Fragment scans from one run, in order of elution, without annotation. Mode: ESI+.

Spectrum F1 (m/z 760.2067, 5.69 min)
760.207 (I=1000),
133.082 (I=572),
177.107 (I=323),
124.076 (I=156),
102.063 (I=155),
756.199 (I=155),
755.949 (I=150),
146.089 (I=120),
155.093 (I=119),
755.696 (I=109),
756.452 (I=78),
221.132 (I=73),
175.090 (I=71),
168.100 (I=65),
199.118 (I=64),
131.067 (I=50),
265.157 (I=45),
756.701 (I=40)

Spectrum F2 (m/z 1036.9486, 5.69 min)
1036.947 (I=1000),
133.082 (I=825),
177.107 (I=613),
221.131 (I=262),
155.094 (I=128),
124.076 (I=124),
199.119 (I=105),
265.156 (I=98),
134.084 (I=83),
146.089 (I=79),
131.066 (I=79),
175.090 (I=78),
190.113 (I=76),
243.144 (I=68),
102.064 (I=68),
117.087 (I=67),
113.056 (I=67),
168.102 (I=65)

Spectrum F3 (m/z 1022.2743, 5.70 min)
133.082 (I=1000),
1022.274 (I=759),
177.107 (I=744),
221.133 (I=354),
155.095 (I=215),
265.157 (I=180),
199.120 (I=149),
117.090 (I=142),
175.092 (I=135),
146.088 (I=134),
309.181 (I=126),
178.110 (I=125),
168.099 (I=109),
134.084 (I=106),
243.144 (I=106),
124.077 (I=100),
219.114 (I=85),
190.113 (I=84)

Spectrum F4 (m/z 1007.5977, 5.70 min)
133.082 (I=1000),
1007.596 (I=680),
177.107 (I=611),
221.132 (I=342),
155.092 (I=232),
199.117 (I=187),
124.078 (I=139),
168.102 (I=134),
146.090 (I=127),
134.087 (I=100),
131.068 (I=99),
175.091 (I=97),
309.181 (I=96),
144.072 (I=95),
102.065 (I=93),
265.157 (I=91),
178.109 (I=86),
190.115 (I=83)

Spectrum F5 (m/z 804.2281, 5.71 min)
804.228 (I=1000),
133.082 (I=603),
177.106 (I=328),
155.094 (I=168),
124.076 (I=129),
146.088 (I=107),
799.967 (I=97),
221.131 (I=95),
102.064 (I=93),
800.219 (I=80),
800.468 (I=68),
168.101 (I=63),
199.118 (I=58),
799.714 (I=51),
800.721 (I=46),
175.091 (I=40),
178.108 (I=39),
265.155 (I=36)

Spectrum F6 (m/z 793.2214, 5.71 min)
793.222 (I=1000),
133.082 (I=594),
177.107 (I=421),
124.076 (I=234),
146.089 (I=148),
102.063 (I=147),
221.131 (I=138),
155.093 (I=136),
788.963 (I=129),
789.214 (I=125),
168.101 (I=86),
199.117 (I=85),
789.465 (I=79),
788.711 (I=73),
117.087 (I=57),
789.713 (I=54),
131.066 (I=50),
134.084 (I=49)

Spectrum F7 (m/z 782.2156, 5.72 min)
782.215 (I=1000),
133.082 (I=602),
177.105 (I=449),
124.076 (I=196),
146.088 (I=167),
155.092 (I=137),
221.131 (I=129),
102.065 (I=119),
777.957 (I=113),
778.208 (I=93),
777.704 (I=85),
199.118 (I=81),
168.101 (I=75),
778.452 (I=58),
134.085 (I=58),
117.087 (I=54),
265.155 (I=51),
778.704 (I=50)

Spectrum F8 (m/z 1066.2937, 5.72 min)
133.081 (I=1000),
177.107 (I=977),
1066.293 (I=870),
221.131 (I=368),
155.093 (I=189),
199.117 (I=189),
168.100 (I=145),
265.156 (I=143),
124.076 (I=138),
131.065 (I=133),
175.091 (I=132),
117.087 (I=109),
190.111 (I=106),
219.114 (I=96),
146.088 (I=94),
102.063 (I=86),
134.085 (I=85),
188.095 (I=73)

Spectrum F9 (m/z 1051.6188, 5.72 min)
133.082 (I=1000),
1051.622 (I=874),
177.106 (I=799),
221.131 (I=264),
199.118 (I=203),
102.064 (I=147),
175.090 (I=137),
155.092 (I=135),
124.074 (I=131),
131.065 (I=130),
168.101 (I=126),
243.144 (I=126),
265.158 (I=121),
146.089 (I=115),
219.115 (I=113),
309.179 (I=109),
166.084 (I=103),
190.112 (I=99)

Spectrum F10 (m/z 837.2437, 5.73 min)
837.245 (I=1000),
133.082 (I=713),
177.107 (I=536),
124.076 (I=240),
155.093 (I=158),
146.088 (I=154),
221.131 (I=135),
102.064 (I=111),
833.238 (I=103),
199.117 (I=95),
832.987 (I=90),
833.487 (I=86),
175.091 (I=65),
832.731 (I=64),
265.154 (I=55),
131.065 (I=55),
168.101 (I=52),
117.087 (I=50)

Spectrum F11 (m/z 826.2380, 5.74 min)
826.237 (I=1000),
133.081 (I=644),
177.105 (I=449),
155.093 (I=170),
124.076 (I=166),
221.130 (I=148),
146.087 (I=142),
102.063 (I=106),
821.981 (I=102),
199.118 (I=84),
822.481 (I=84),
822.229 (I=82),
168.100 (I=58),
821.728 (I=55),
117.086 (I=54),
265.154 (I=48),
134.084 (I=45),
178.108 (I=37)

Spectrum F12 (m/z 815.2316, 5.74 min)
815.230 (I=1000),
133.081 (I=661),
177.106 (I=463),
102.064 (I=209),
221.130 (I=193),
155.093 (I=185),
124.075 (I=176),
146.087 (I=168),
810.972 (I=124),
811.222 (I=110),
199.117 (I=91),
168.100 (I=90),
811.475 (I=73),
175.090 (I=64),
810.721 (I=62),
811.727 (I=57),
117.087 (I=53),
178.109 (I=48)

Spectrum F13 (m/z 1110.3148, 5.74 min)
133.081 (I=1000),
1110.315 (I=861),
177.105 (I=827),
221.130 (I=346),
155.094 (I=169),
199.117 (I=156),
175.090 (I=117),
309.179 (I=114),
117.084 (I=112),
131.065 (I=107),
190.113 (I=102),
243.140 (I=100),
265.155 (I=99),
134.084 (I=96),
166.083 (I=95),
353.202 (I=93),
146.088 (I=93),
168.101 (I=86)

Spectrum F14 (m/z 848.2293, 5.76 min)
848.228 (I=1000),
133.078 (I=846),
177.101 (I=548),
124.073 (I=249),
155.089 (I=243),
221.124 (I=196),
146.085 (I=188),
199.113 (I=142),
102.061 (I=129),
843.972 (I=125),
175.083 (I=96),
844.223 (I=88),
844.472 (I=87),
168.095 (I=71),
243.138 (I=70),
190.107 (I=68),
134.081 (I=63),
265.149 (I=61)

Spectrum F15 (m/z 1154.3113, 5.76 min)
133.077 (I=1000),
177.101 (I=630),
1154.313 (I=608),
221.124 (I=363),
265.148 (I=184),
175.085 (I=132),
199.112 (I=127),
124.073 (I=125),
243.136 (I=120),
155.090 (I=110),
117.083 (I=103),
146.083 (I=97),
168.095 (I=77),
190.107 (I=70),
113.053 (I=67),
309.172 (I=67),
178.104 (I=66),
353.193 (I=64)

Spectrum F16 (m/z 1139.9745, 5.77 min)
133.077 (I=1000),
177.101 (I=664),
1139.980 (I=431),
221.125 (I=282),
199.112 (I=145),
155.088 (I=126),
131.062 (I=121),
265.148 (I=119),
190.109 (I=115),
175.086 (I=110),
102.060 (I=100),
146.084 (I=94),
124.072 (I=92),
134.079 (I=86),
166.078 (I=77),
353.194 (I=71),
219.108 (I=69),
309.174 (I=69)

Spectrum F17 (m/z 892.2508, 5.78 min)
892.250 (I=1000),
133.077 (I=956),
177.100 (I=616),
155.088 (I=262),
221.124 (I=237),
124.072 (I=205),
146.083 (I=199),
199.112 (I=136),
168.096 (I=118),
887.989 (I=99),
265.146 (I=95),
102.061 (I=93),
888.240 (I=88),
888.498 (I=87),
175.085 (I=85),
190.107 (I=85),
134.079 (I=54),
131.062 (I=51)

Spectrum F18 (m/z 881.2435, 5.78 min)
881.244 (I=1000),
133.077 (I=931),
177.101 (I=654),
102.060 (I=220),
124.072 (I=207),
146.084 (I=200),
221.124 (I=181),
155.089 (I=175),
168.095 (I=116),
131.062 (I=111),
117.082 (I=109),
199.114 (I=105),
175.085 (I=98),
876.986 (I=91),
877.236 (I=87),
877.486 (I=77),
178.102 (I=68),
265.147 (I=58)

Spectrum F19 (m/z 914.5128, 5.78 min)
914.512 (I=1000),
133.077 (I=833),
177.101 (I=549),
221.124 (I=190),
124.072 (I=169),
155.089 (I=165),
146.083 (I=163),
102.060 (I=137),
199.112 (I=120),
175.085 (I=106),
168.096 (I=93),
910.252 (I=86),
131.061 (I=62),
117.083 (I=61),
190.107 (I=59),
910.507 (I=54),
265.147 (I=53),
134.079 (I=49)

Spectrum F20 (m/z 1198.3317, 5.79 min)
133.077 (I=1000),
177.101 (I=875),
1198.342 (I=536),
221.124 (I=215),
199.111 (I=162),
175.084 (I=157),
265.147 (I=155),
131.062 (I=137),
146.083 (I=125),
155.088 (I=124),
219.109 (I=117),
168.096 (I=94),
117.083 (I=88),
124.071 (I=84),
309.170 (I=81),
210.103 (I=78),
113.053 (I=74),
159.092 (I=74)

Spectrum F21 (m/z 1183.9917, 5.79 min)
133.077 (I=1000),
177.100 (I=697),
1183.991 (I=687),
221.123 (I=337),
265.147 (I=242),
117.082 (I=190),
155.089 (I=175),
175.086 (I=159),
131.063 (I=147),
168.096 (I=127),
188.089 (I=121),
309.169 (I=121),
199.111 (I=118),
146.083 (I=112),
102.061 (I=96),
353.194 (I=92),
243.135 (I=91),
190.109 (I=86)

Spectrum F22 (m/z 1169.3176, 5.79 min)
133.078 (I=1000),
177.100 (I=639),
1169.326 (I=433),
221.124 (I=393),
265.150 (I=267),
124.072 (I=208),
166.079 (I=182),
175.087 (I=166),
309.167 (I=148),
210.103 (I=132),
168.095 (I=132),
199.110 (I=120),
155.087 (I=119),
188.092 (I=107),
243.133 (I=104),
178.103 (I=103),
146.083 (I=96),
117.082 (I=93)

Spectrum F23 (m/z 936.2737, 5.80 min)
133.078 (I=1000),
936.274 (I=910),
177.102 (I=779),
221.125 (I=315),
155.089 (I=256),
146.085 (I=212),
124.073 (I=210),
199.112 (I=170),
102.061 (I=133),
168.096 (I=118),
175.086 (I=116),
932.268 (I=115),
117.084 (I=113),
131.063 (I=112),
265.150 (I=97),
243.138 (I=84),
190.109 (I=70),
134.081 (I=70)

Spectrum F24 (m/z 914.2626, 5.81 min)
133.078 (I=1000),
914.264 (I=912),
177.101 (I=695),
221.124 (I=223),
146.084 (I=216),
124.072 (I=210),
155.089 (I=209),
102.060 (I=157),
199.113 (I=147),
243.137 (I=118),
910.255 (I=107),
168.096 (I=102),
190.105 (I=89),
175.086 (I=75),
131.061 (I=73),
265.146 (I=72),
134.080 (I=68),
117.083 (I=64)

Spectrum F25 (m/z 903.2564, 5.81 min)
133.077 (I=1000),
903.256 (I=872),
177.101 (I=653),
221.125 (I=353),
124.072 (I=240),
146.084 (I=235),
155.087 (I=200),
199.112 (I=181),
102.061 (I=178),
168.097 (I=122),
899.506 (I=120),
899.249 (I=107),
131.062 (I=105),
117.082 (I=100),
175.084 (I=90),
265.147 (I=88),
899.000 (I=87),
243.133 (I=77)

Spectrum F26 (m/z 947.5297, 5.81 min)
947.530 (I=1000),
133.077 (I=918),
177.101 (I=546),
221.124 (I=260),
155.088 (I=193),
124.072 (I=178),
199.111 (I=148),
146.083 (I=134),
102.060 (I=111),
168.096 (I=94),
175.085 (I=86),
265.149 (I=80),
943.528 (I=79),
131.061 (I=76),
117.083 (I=73),
190.107 (I=65),
943.272 (I=64),
219.110 (I=63)

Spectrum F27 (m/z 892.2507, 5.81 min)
133.077 (I=1000),
177.101 (I=861),
892.249 (I=779),
146.084 (I=411),
221.124 (I=354),
124.072 (I=311),
155.088 (I=289),
199.111 (I=164),
102.060 (I=135),
168.095 (I=124),
888.740 (I=123),
131.062 (I=119),
887.991 (I=111),
243.135 (I=98),
175.085 (I=98),
888.485 (I=90),
117.083 (I=85),
190.107 (I=84)

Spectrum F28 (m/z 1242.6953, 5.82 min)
133.077 (I=1000),
177.101 (I=900),
1242.698 (I=372),
221.123 (I=338),
146.084 (I=175),
175.086 (I=172),
243.137 (I=166),
265.148 (I=165),
124.072 (I=138),
131.061 (I=134),
309.175 (I=130),
199.112 (I=128),
113.054 (I=126),
117.081 (I=118),
353.195 (I=116),
134.079 (I=108),
166.077 (I=105),
155.089 (I=97)

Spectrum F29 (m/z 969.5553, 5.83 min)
133.080 (I=1000),
177.103 (I=699),
969.555 (I=582),
221.128 (I=215),
155.091 (I=211),
124.074 (I=196),
146.086 (I=193),
102.062 (I=158),
199.115 (I=158),
168.099 (I=152),
117.085 (I=110),
131.064 (I=83),
265.152 (I=83),
190.109 (I=80),
134.082 (I=71),
175.087 (I=69),
219.114 (I=67),
212.123 (I=65)

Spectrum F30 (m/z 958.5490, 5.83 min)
133.079 (I=1000),
958.551 (I=956),
177.103 (I=757),
124.074 (I=292),
221.127 (I=261),
155.090 (I=231),
146.086 (I=220),
199.114 (I=204),
168.098 (I=161),
190.109 (I=150),
131.064 (I=132),
102.061 (I=124),
175.088 (I=122),
265.151 (I=115),
159.092 (I=103),
113.052 (I=100),
134.081 (I=85),
954.042 (I=85)

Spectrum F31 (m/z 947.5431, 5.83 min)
133.079 (I=1000),
947.545 (I=555),
177.103 (I=512),
221.127 (I=233),
146.085 (I=204),
155.090 (I=163),
168.098 (I=136),
124.074 (I=130),
199.114 (I=122),
175.087 (I=114),
102.063 (I=104),
190.109 (I=97),
131.063 (I=90),
265.152 (I=83),
134.081 (I=71),
113.053 (I=59),
943.532 (I=57),
243.139 (I=51)

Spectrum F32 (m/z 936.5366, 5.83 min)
133.079 (I=1000),
177.103 (I=788),
936.538 (I=611),
221.127 (I=306),
155.091 (I=304),
199.115 (I=220),
168.097 (I=209),
146.086 (I=196),
124.074 (I=194),
102.062 (I=123),
131.062 (I=105),
243.135 (I=98),
134.080 (I=96),
178.105 (I=83),
175.088 (I=81),
190.108 (I=81),
353.201 (I=78),
219.110 (I=70)

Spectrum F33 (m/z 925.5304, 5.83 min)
133.078 (I=1000),
177.103 (I=799),
925.526 (I=763),
221.126 (I=372),
124.073 (I=371),
155.090 (I=258),
199.113 (I=238),
146.086 (I=203),
102.062 (I=146),
168.098 (I=144),
243.140 (I=141),
175.087 (I=131),
131.063 (I=105),
134.081 (I=98),
190.110 (I=95),
921.532 (I=82),
921.041 (I=80),
117.084 (I=76)

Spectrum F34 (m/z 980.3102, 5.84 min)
133.079 (I=1000),
980.308 (I=654),
177.103 (I=629),
221.127 (I=240),
146.085 (I=227),
155.090 (I=176),
199.115 (I=173),
124.073 (I=162),
102.063 (I=129),
168.098 (I=117),
243.140 (I=98),
175.086 (I=94),
265.151 (I=90),
134.082 (I=84),
117.084 (I=73),
131.062 (I=72),
178.104 (I=68),
190.109 (I=62)

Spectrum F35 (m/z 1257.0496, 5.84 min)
133.079 (I=1000),
177.102 (I=958),
221.127 (I=425),
1257.042 (I=293),
265.153 (I=211),
168.096 (I=187),
131.063 (I=184),
188.092 (I=161),
117.085 (I=159),
144.069 (I=156),
353.202 (I=155),
175.088 (I=149),
199.113 (I=146),
124.071 (I=141),
161.107 (I=137),
146.085 (I=128),
219.113 (I=124),
295.683 (I=114)

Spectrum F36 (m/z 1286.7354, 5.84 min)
133.079 (I=1000),
177.103 (I=608),
221.127 (I=570),
1286.736 (I=246),
199.114 (I=157),
265.155 (I=142),
175.086 (I=138),
124.072 (I=127),
243.139 (I=127),
159.092 (I=109),
188.094 (I=107),
309.174 (I=107),
146.085 (I=106),
219.111 (I=105),
117.085 (I=104),
161.110 (I=100),
113.052 (I=94),
134.081 (I=92)

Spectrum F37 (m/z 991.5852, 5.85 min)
133.082 (I=1000),
177.106 (I=582),
991.586 (I=320),
221.132 (I=285),
124.075 (I=190),
155.094 (I=184),
146.088 (I=151),
168.101 (I=144),
199.117 (I=98),
102.063 (I=94),
117.087 (I=93),
134.085 (I=86),
243.144 (I=82),
219.116 (I=80),
309.180 (I=79),
175.092 (I=76),
190.114 (I=76),
353.207 (I=61)

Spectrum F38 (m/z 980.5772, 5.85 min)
133.081 (I=1000),
177.106 (I=779),
980.581 (I=510),
221.131 (I=433),
124.075 (I=269),
199.117 (I=252),
146.089 (I=249),
155.093 (I=221),
190.112 (I=207),
168.100 (I=177),
117.087 (I=144),
219.114 (I=135),
265.158 (I=131),
131.067 (I=124),
175.091 (I=115),
159.096 (I=98),
102.064 (I=97),
222.132 (I=93)

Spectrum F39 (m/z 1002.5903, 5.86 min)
133.081 (I=1000),
177.105 (I=968),
1002.591 (I=464),
221.131 (I=379),
146.088 (I=268),
155.093 (I=244),
199.118 (I=224),
168.100 (I=202),
124.076 (I=201),
175.090 (I=127),
190.111 (I=124),
243.141 (I=120),
309.180 (I=104),
265.156 (I=101),
117.086 (I=94),
166.082 (I=91),
131.066 (I=84),
353.206 (I=76)

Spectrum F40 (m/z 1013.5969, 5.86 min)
133.081 (I=1000),
177.105 (I=722),
1013.601 (I=399),
146.088 (I=298),
221.131 (I=271),
155.092 (I=270),
199.117 (I=211),
175.090 (I=156),
124.076 (I=154),
243.140 (I=134),
265.156 (I=113),
168.102 (I=108),
115.070 (I=96),
178.111 (I=94),
159.095 (I=92),
117.087 (I=86),
190.111 (I=85),
102.063 (I=83)

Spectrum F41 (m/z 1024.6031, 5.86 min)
133.081 (I=1000),
177.105 (I=963),
221.131 (I=402),
175.090 (I=344),
1024.613 (I=337),
199.117 (I=240),
124.075 (I=226),
146.088 (I=223),
102.063 (I=189),
265.155 (I=179),
155.093 (I=175),
131.067 (I=150),
243.142 (I=132),
159.093 (I=122),
190.113 (I=112),
168.100 (I=110),
219.114 (I=108),
117.087 (I=105)

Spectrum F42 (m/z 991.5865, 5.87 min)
133.082 (I=1000),
177.106 (I=634),
991.593 (I=244),
146.089 (I=187),
175.090 (I=166),
155.093 (I=159),
124.076 (I=148),
221.130 (I=143),
102.064 (I=126),
265.157 (I=105),
199.117 (I=103),
190.113 (I=92),
309.181 (I=86),
353.206 (I=74),
131.068 (I=73),
168.101 (I=69),
243.146 (I=66),
134.084 (I=65)

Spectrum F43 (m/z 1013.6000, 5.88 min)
133.081 (I=1000),
177.106 (I=868),
1013.603 (I=422),
221.131 (I=387),
124.076 (I=217),
175.088 (I=200),
155.093 (I=199),
190.113 (I=198),
168.103 (I=188),
199.118 (I=179),
146.088 (I=159),
265.155 (I=139),
353.207 (I=136),
309.180 (I=128),
178.110 (I=110),
134.084 (I=109),
243.144 (I=109),
117.089 (I=97)

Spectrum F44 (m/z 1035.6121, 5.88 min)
133.081 (I=1000),
177.107 (I=888),
124.076 (I=299),
1035.627 (I=273),
221.132 (I=268),
146.088 (I=238),
102.064 (I=230),
155.093 (I=194),
219.114 (I=188),
168.101 (I=185),
243.142 (I=184),
117.087 (I=176),
166.082 (I=166),
199.116 (I=155),
190.117 (I=153),
353.210 (I=141),
175.088 (I=124),
265.153 (I=104)

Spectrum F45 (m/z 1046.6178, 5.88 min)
133.081 (I=1000),
177.107 (I=910),
221.132 (I=471),
155.092 (I=280),
146.087 (I=264),
175.090 (I=264),
1046.613 (I=228),
190.113 (I=221),
199.120 (I=219),
212.125 (I=210),
309.182 (I=194),
124.076 (I=178),
168.100 (I=174),
131.066 (I=166),
265.155 (I=166),
243.145 (I=154),
178.113 (I=122),
353.206 (I=118)

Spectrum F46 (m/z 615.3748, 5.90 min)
133.083 (I=1000),
177.108 (I=585),
124.078 (I=492),
102.065 (I=456),
146.090 (I=295),
221.133 (I=228),
155.095 (I=198),
243.145 (I=133),
265.158 (I=120),
199.120 (I=115),
168.102 (I=103),
612.706 (I=86),
613.044 (I=70),
131.067 (I=67),
295.684 (I=65),
610.201 (I=64),
300.184 (I=62),
134.086 (I=60)

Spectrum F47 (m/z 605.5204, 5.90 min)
133.083 (I=1000),
177.108 (I=860),
102.065 (I=493),
124.077 (I=464),
221.133 (I=347),
146.090 (I=314),
155.095 (I=239),
243.146 (I=227),
199.120 (I=216),
265.158 (I=208),
168.102 (I=131),
309.184 (I=114),
603.513 (I=93),
175.092 (I=90),
603.366 (I=83),
600.935 (I=82),
353.207 (I=81),
397.234 (I=80)

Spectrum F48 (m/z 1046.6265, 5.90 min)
133.082 (I=1000),
177.107 (I=805),
221.131 (I=304),
265.157 (I=190),
212.126 (I=185),
131.065 (I=178),
146.090 (I=167),
168.103 (I=162),
124.077 (I=157),
199.120 (I=139),
1046.640 (I=123),
155.094 (I=113),
175.090 (I=111),
113.059 (I=95),
219.118 (I=94),
134.088 (I=85),
232.119 (I=85),
353.211 (I=84)

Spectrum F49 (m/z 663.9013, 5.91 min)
133.083 (I=1000),
177.108 (I=659),
221.133 (I=502),
102.065 (I=412),
124.077 (I=305),
146.089 (I=235),
265.159 (I=223),
243.146 (I=222),
199.119 (I=209),
155.094 (I=164),
309.184 (I=132),
300.183 (I=131),
339.708 (I=130),
317.694 (I=121),
295.683 (I=118),
353.210 (I=100),
335.208 (I=84),
256.158 (I=78)

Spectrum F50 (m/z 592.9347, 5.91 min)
177.107 (I=1000),
133.082 (I=977),
221.132 (I=771),
199.121 (I=469),
265.159 (I=451),
102.065 (I=347),
155.094 (I=340),
124.076 (I=317),
146.089 (I=316),
243.146 (I=296),
309.183 (I=216),
168.102 (I=206),
295.685 (I=169),
314.860 (I=141),
397.234 (I=135),
212.127 (I=131),
317.697 (I=122),
256.158 (I=121)

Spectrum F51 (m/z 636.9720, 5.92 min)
133.085 (I=1000),
177.111 (I=638),
102.067 (I=358),
221.137 (I=342),
124.080 (I=282),
265.163 (I=226),
199.124 (I=213),
155.098 (I=197),
146.092 (I=178),
243.150 (I=152),
309.192 (I=113),
300.187 (I=86),
353.214 (I=80),
168.105 (I=78),
190.120 (I=69),
212.131 (I=67),
317.701 (I=66),
117.090 (I=66)

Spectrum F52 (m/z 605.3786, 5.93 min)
133.085 (I=1000),
177.111 (I=650),
124.079 (I=512),
102.066 (I=385),
221.137 (I=365),
146.092 (I=318),
155.097 (I=285),
168.105 (I=158),
199.123 (I=157),
265.164 (I=128),
603.381 (I=123),
131.069 (I=121),
243.150 (I=117),
175.094 (I=102),
601.086 (I=101),
601.235 (I=98),
600.946 (I=85),
295.688 (I=83)

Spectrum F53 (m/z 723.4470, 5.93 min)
133.085 (I=1000),
177.111 (I=780),
124.079 (I=465),
146.093 (I=450),
102.066 (I=430),
155.098 (I=204),
199.124 (I=203),
221.137 (I=196),
168.105 (I=185),
265.161 (I=117),
723.447 (I=116),
178.114 (I=99),
243.147 (I=98),
134.088 (I=92),
190.117 (I=91),
175.096 (I=89),
117.091 (I=86),
131.070 (I=73)

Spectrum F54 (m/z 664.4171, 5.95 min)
133.086 (I=1000),
177.112 (I=641),
124.080 (I=587),
102.067 (I=516),
146.093 (I=217),
155.098 (I=200),
221.139 (I=181),
664.421 (I=142),
199.125 (I=140),
168.107 (I=121),
131.070 (I=98),
661.239 (I=96),
661.414 (I=87),
117.090 (I=85),
661.585 (I=75),
265.163 (I=67),
178.116 (I=66),
243.151 (I=66)

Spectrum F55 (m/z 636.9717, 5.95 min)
133.086 (I=1000),
177.112 (I=917),
221.138 (I=562),
102.067 (I=428),
124.080 (I=308),
243.150 (I=292),
199.125 (I=271),
146.093 (I=237),
265.165 (I=228),
155.098 (I=160),
168.105 (I=149),
353.218 (I=130),
309.191 (I=127),
175.096 (I=112),
190.119 (I=108),
335.217 (I=108),
270.841 (I=103),
295.692 (I=98)

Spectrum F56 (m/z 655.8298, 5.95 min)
133.086 (I=1000),
177.112 (I=672),
102.067 (I=426),
221.138 (I=404),
124.080 (I=378),
146.092 (I=294),
199.125 (I=218),
265.165 (I=199),
243.152 (I=164),
155.099 (I=153),
309.192 (I=130),
295.693 (I=117),
339.718 (I=114),
397.244 (I=109),
317.703 (I=104),
256.161 (I=98),
349.892 (I=88),
314.868 (I=87)

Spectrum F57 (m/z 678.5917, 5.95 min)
133.086 (I=1000),
177.111 (I=637),
124.079 (I=411),
102.067 (I=375),
146.093 (I=368),
221.137 (I=272),
155.099 (I=228),
678.589 (I=169),
168.105 (I=130),
265.166 (I=125),
309.192 (I=102),
199.125 (I=97),
243.150 (I=91),
676.080 (I=87),
675.417 (I=86),
295.691 (I=84),
131.068 (I=80),
676.253 (I=79)

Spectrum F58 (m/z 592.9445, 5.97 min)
133.085 (I=1000),
177.111 (I=936),
102.066 (I=602),
221.138 (I=583),
199.124 (I=464),
124.079 (I=384),
265.165 (I=338),
243.150 (I=290),
146.092 (I=257),
155.099 (I=245),
314.863 (I=163),
168.104 (I=161),
212.133 (I=142),
309.190 (I=124),
131.069 (I=117),
190.119 (I=107),
459.280 (I=107),
300.189 (I=101)

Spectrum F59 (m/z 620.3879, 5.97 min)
133.085 (I=1000),
177.111 (I=665),
124.080 (I=492),
102.067 (I=452),
146.092 (I=318),
155.097 (I=228),
221.137 (I=227),
265.163 (I=151),
243.151 (I=136),
199.124 (I=122),
295.688 (I=96),
615.955 (I=91),
111.072 (I=83),
168.106 (I=83),
620.385 (I=79),
335.216 (I=73),
616.100 (I=68),
616.248 (I=66)

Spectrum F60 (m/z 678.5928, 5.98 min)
133.085 (I=1000),
177.111 (I=677),
124.080 (I=636),
102.066 (I=597),
221.137 (I=426),
146.093 (I=383),
155.098 (I=360),
678.591 (I=221),
168.106 (I=156),
199.123 (I=145),
134.088 (I=140),
265.163 (I=139),
676.084 (I=137),
675.919 (I=135),
353.215 (I=119),
243.150 (I=98),
117.091 (I=97),
113.058 (I=90)

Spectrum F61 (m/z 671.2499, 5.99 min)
133.085 (I=1000),
177.111 (I=838),
124.080 (I=436),
146.093 (I=376),
221.137 (I=363),
155.097 (I=360),
102.067 (I=353),
671.252 (I=170),
168.104 (I=156),
199.122 (I=153),
134.087 (I=128),
666.419 (I=126),
131.067 (I=118),
243.150 (I=118),
265.165 (I=111),
669.414 (I=106),
669.133 (I=103),
317.699 (I=96)

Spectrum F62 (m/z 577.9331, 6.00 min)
133.085 (I=1000),
177.111 (I=791),
221.136 (I=705),
243.150 (I=434),
124.080 (I=391),
102.067 (I=357),
265.162 (I=354),
155.098 (I=319),
199.123 (I=267),
146.093 (I=221),
353.214 (I=202),
168.105 (I=185),
309.192 (I=175),
270.838 (I=160),
300.187 (I=157),
287.173 (I=143),
295.689 (I=130),
219.120 (I=127)

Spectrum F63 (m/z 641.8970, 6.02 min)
221.137 (I=1000),
133.086 (I=996),
177.111 (I=963),
102.066 (I=590),
199.125 (I=555),
243.150 (I=418),
265.164 (I=405),
124.079 (I=361),
146.094 (I=343),
270.838 (I=259),
168.107 (I=254),
155.099 (I=250),
295.688 (I=250),
309.193 (I=232),
287.180 (I=216),
175.095 (I=206),
117.088 (I=199),
300.195 (I=190)

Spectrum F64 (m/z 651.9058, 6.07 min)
133.085 (I=1000),
177.112 (I=756),
124.079 (I=555),
102.067 (I=434),
221.138 (I=276),
265.165 (I=250),
146.093 (I=232),
155.098 (I=171),
134.088 (I=152),
296.193 (I=133),
300.190 (I=123),
168.104 (I=121),
270.833 (I=118),
230.153 (I=105),
309.192 (I=105),
436.776 (I=101),
190.118 (I=97),
222.142 (I=96)

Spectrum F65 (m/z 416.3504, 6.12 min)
416.351 (I=1000),
161.131 (I=270),
255.208 (I=218),
398.342 (I=187),
273.220 (I=130),
159.116 (I=104),
147.114 (I=102),
109.097 (I=81),
274.227 (I=69),
158.965 (I=64),
173.130 (I=63),
256.215 (I=59),
162.136 (I=46)

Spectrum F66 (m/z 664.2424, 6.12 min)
133.086 (I=1000),
177.113 (I=751),
102.067 (I=710),
124.079 (I=503),
146.093 (I=440),
661.214 (I=333),
221.138 (I=296),
661.415 (I=294),
155.098 (I=285),
117.089 (I=236),
664.245 (I=235),
168.107 (I=230),
243.151 (I=146),
309.187 (I=146),
131.071 (I=144),
188.104 (I=123),
134.090 (I=119),
662.013 (I=116)

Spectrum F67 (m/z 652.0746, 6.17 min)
133.086 (I=1000),
102.066 (I=527),
177.112 (I=463),
124.080 (I=379),
221.136 (I=241),
155.097 (I=240),
146.092 (I=230),
168.106 (I=203),
243.149 (I=143),
649.923 (I=100),
295.693 (I=90),
199.124 (I=89),
117.089 (I=83),
131.069 (I=82),
317.703 (I=79),
190.118 (I=77),
175.095 (I=77),
239.147 (I=72)

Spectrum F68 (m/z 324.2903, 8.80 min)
324.289 (I=1000),
307.263 (I=125),
95.087 (I=106),
308.267 (I=106),
245.224 (I=105),
306.279 (I=89),
133.101 (I=80),
151.149 (I=80),
119.084 (I=73),
93.067 (I=47),
109.101 (I=44),
175.148 (I=39),
263.233 (I=32)

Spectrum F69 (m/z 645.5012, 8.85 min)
345.238 (I=1000),
346.271 (I=520),
347.274 (I=169),
324.288 (I=157),
325.295 (I=55),
133.083 (I=47)

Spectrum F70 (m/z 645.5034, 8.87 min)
345.238 (I=1000),
346.272 (I=492),
347.273 (I=119),
324.293 (I=97),
270.837 (I=54),
133.085 (I=45)

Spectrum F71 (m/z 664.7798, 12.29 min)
664.780 (I=1000),
133.085 (I=564),
149.095 (I=539),
177.112 (I=487),
293.137 (I=450),
659.111 (I=380),
249.111 (I=362),
124.079 (I=296),
155.099 (I=281),
659.437 (I=259),
99.043 (I=212),
658.776 (I=211),
146.091 (I=208),
557.421 (I=193),
102.067 (I=186),
513.393 (I=182),
146.063 (I=157),
221.137 (I=157)

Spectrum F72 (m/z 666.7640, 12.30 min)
664.779 (I=1000),
664.445 (I=732),
133.085 (I=505),
665.115 (I=455),
149.095 (I=455),
177.110 (I=338),
249.111 (I=328),
659.102 (I=284),
293.138 (I=280),
513.392 (I=273),
658.769 (I=226),
146.063 (I=218),
659.437 (I=190),
124.080 (I=170),
570.335 (I=169),
221.138 (I=168),
155.098 (I=167),
666.758 (I=164)

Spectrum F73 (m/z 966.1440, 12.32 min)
966.143 (I=1000),
557.420 (I=555),
133.085 (I=478),
177.112 (I=467),
513.394 (I=352),
149.095 (I=342),
221.140 (I=338),
249.109 (I=271),
558.420 (I=214),
514.403 (I=197),
199.122 (I=197),
155.100 (I=168),
439.400 (I=115),
279.123 (I=106),
175.100 (I=104),
219.118 (I=101),
559.419 (I=96),
309.187 (I=90)

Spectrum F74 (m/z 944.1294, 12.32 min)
944.130 (I=1000),
557.419 (I=573),
177.112 (I=517),
133.085 (I=470),
513.395 (I=456),
149.095 (I=371),
558.422 (I=280),
273.109 (I=225),
146.094 (I=184),
221.138 (I=164),
199.122 (I=151),
249.114 (I=146),
514.400 (I=145),
155.097 (I=138),
293.137 (I=138),
515.401 (I=117),
175.100 (I=115),
265.165 (I=112)

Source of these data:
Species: Homo sapiens
Acquired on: maXis
Study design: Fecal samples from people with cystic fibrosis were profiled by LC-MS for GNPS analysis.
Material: feces
Clinical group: cystic fibrosis
Data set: CF Fecal study
Keywords: cystic fibrosis, fecal
Repository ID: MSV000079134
